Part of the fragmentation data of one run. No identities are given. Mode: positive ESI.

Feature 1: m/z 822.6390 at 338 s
[184.073,15.7],
[367.337,2.5],
[383.332,2.0],
[487.342,1.8],
[505.351,5.1],
[509.384,3.4],
[599.498,2.9],
[639.494,40.6],
[689.557,6.4],
[727.572,45.4],
[754.537,100.0],
[763.486,85.4],
[769.596,5.3],
[787.605,14.5],
[805.604,1.8],
[819.924,1.6]

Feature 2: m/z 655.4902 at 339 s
[135.119,2.9],
[147.119,8.8],
[149.019,7.1],
[161.131,4.2],
[175.147,5.9],
[215.177,4.6],
[233.227,3.2],
[273.262,2.8],
[328.081,3.1],
[363.164,5.2],
[369.351,69.6],
[383.138,4.1],
[384.143,5.8],
[429.374,5.2],
[440.204,3.5],
[441.209,15.1],
[447.345,8.9],
[475.293,6.4],
[478.377,4.1],
[478.399,3.7],
[492.401,3.7],
[492.441,2.8],
[496.276,2.8],
[497.270,16.8],
[552.333,5.9],
[553.334,34.3],
[570.451,24.5],
[655.483,100.0]

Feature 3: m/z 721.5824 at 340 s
[184.072,30.5],
[185.075,1.7],
[369.350,7.1],
[383.331,2.5],
[441.209,1.2],
[528.474,22.7],
[553.329,3.0],
[570.443,1.2],
[652.464,32.7],
[655.488,18.1],
[711.538,100.0],
[711.609,1.0],
[721.578,63.2]

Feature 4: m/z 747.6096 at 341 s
[184.072,22.0],
[185.076,1.8],
[367.338,2.0],
[368.335,2.3],
[369.348,2.0],
[383.321,1.1],
[383.349,1.4],
[528.472,9.2],
[540.473,16.8],
[553.328,1.6],
[652.463,15.6],
[655.484,7.2],
[664.462,19.7],
[688.531,1.5],
[689.556,5.6],
[694.543,1.1],
[711.538,44.5],
[721.579,55.5],
[723.376,1.3],
[723.535,100.0],
[730.549,1.1]

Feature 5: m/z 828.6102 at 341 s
[184.073,18.0],
[721.577,1.2],
[723.537,1.9],
[810.595,100.0],
[828.605,76.5]

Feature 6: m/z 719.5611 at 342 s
[124.999,0.6],
[184.072,45.2],
[327.076,2.6],
[383.139,5.7],
[383.329,0.6],
[439.202,18.2],
[495.265,12.8],
[551.325,34.3],
[568.351,2.9],
[609.379,10.7],
[609.457,0.6],
[701.551,1.1],
[702.529,0.5],
[719.567,100.0]

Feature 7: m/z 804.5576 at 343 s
[184.073,8.9],
[203.143,1.9],
[219.174,64.8],
[220.177,24.9],
[221.180,10.1],
[222.182,1.6],
[731.474,0.9],
[784.523,2.1],
[786.592,9.0],
[787.532,7.6],
[801.559,14.2],
[804.561,100.0]

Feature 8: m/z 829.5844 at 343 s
[184.073,8.8],
[185.076,1.2],
[219.174,2.3],
[804.558,1.1],
[806.506,15.1],
[810.595,0.6],
[811.601,52.2],
[826.939,1.0],
[829.587,100.0]

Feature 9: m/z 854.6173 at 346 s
[184.072,22.1],
[369.352,0.8],
[383.329,7.8],
[413.325,1.1],
[489.393,1.1],
[533.380,1.3],
[535.432,1.2],
[577.517,5.4],
[617.513,1.7],
[653.438,20.6],
[670.466,11.3],
[670.555,4.0],
[795.541,1.2],
[836.612,76.7],
[837.549,1.1],
[854.621,100.0]

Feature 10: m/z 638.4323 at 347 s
[88.112,1.9],
[161.130,1.0],
[301.211,1.3],
[319.224,2.4],
[365.324,1.1],
[367.337,6.2],
[369.351,14.7],
[370.353,3.2],
[375.260,1.4],
[383.328,11.1],
[385.337,2.1],
[449.331,1.5],
[574.309,3.8],
[574.443,8.2],
[603.502,1.1],
[613.478,3.3],
[621.304,3.0],
[621.353,1.7],
[629.455,1.3],
[631.487,100.0]

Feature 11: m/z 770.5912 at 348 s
[184.072,24.9],
[367.335,3.8],
[369.350,3.3],
[383.329,2.8],
[571.464,1.1],
[689.553,4.2],
[695.450,1.7],
[715.566,2.5],
[715.591,1.5],
[730.534,100.0],
[754.533,53.3],
[770.584,7.3]

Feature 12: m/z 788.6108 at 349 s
[184.072,38.5],
[367.335,1.8],
[369.351,2.8],
[383.330,1.7],
[689.556,1.6],
[715.585,1.1],
[730.533,45.1],
[754.534,17.0],
[756.547,3.8],
[770.600,28.0],
[780.550,100.0],
[788.608,42.9]

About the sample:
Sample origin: Homo sapiens
Material: plasma
Study: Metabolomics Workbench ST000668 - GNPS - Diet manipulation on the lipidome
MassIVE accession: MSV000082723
